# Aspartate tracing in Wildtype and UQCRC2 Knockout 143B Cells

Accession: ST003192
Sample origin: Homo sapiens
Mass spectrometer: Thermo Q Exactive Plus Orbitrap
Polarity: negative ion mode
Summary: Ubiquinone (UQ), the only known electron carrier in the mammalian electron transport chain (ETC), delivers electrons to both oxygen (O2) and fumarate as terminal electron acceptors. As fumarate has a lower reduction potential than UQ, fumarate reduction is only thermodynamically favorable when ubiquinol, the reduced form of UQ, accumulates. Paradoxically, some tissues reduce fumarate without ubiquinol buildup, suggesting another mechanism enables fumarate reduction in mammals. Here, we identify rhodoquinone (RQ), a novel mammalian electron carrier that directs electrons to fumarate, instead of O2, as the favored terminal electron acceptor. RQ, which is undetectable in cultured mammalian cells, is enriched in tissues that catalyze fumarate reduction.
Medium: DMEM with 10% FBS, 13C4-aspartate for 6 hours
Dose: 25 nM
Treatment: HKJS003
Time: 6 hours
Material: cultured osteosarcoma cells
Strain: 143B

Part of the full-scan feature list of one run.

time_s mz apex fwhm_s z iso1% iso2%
843 107.024 3.9e4 7 - - -
843 178.086 2.3e4 10 - - -
844 90.922 3.5e4 156 - - -
844 172.976 2.9e4 7 - - -
846 122.035 1.1e5 7 - - -
846 131.034 8.9e4 20 - - -
846 118.040 8.4e4 9 - - -
846 133.051 7.5e4 7 - - -
846 157.128 6.4e4 9 - - -
846 160.050 4.7e4 13 - - -
846 133.039 4.3e4 9 - - -
846 177.077 4.2e4 6 - - -
846 187.061 4.1e4 9 - - -
846 147.066 3.9e4 10 - - -
846 162.066 3.7e4 13 - - -
846 198.077 3.6e4 7 - - -
846 137.023 3.4e4 44 - - -
846 93.008 3.4e4 6 - - -
846 202.072 3.3e4 7 - - -
846 201.077 3.1e4 6 - - -
846 116.024 2.7e4 6 - - -
846 228.088 2.5e4 4 - - -
846 135.055 2.3e4 6 - - -
847 186.084 2.8e4 58 - - -
847 142.094 2.3e4 13 - - -
849 157.132 2.8e4 9 - - -
849 97.064 2.3e4 20 - - -
849 105.054 2.3e4 13 - - -
852 112.936 9.6e4 20 - - -
852 184.097 3.3e4 34 - - -
852 143.034 2.9e4 19 - - -
853 87.044 2.0e5 63 - - -
853 108.020 4.7e4 13 - - -
853 214.070 3.7e4 32 - - -
853 154.094 2.6e4 7 - - -
855 91.930 3.4e4 29 - - -
855 88.002 3.4e4 82 - - -
855 84.008 2.8e4 48 - - -
856 157.115 6.0e4 12 - - -
856 194.939 4.3e4 89 - - -
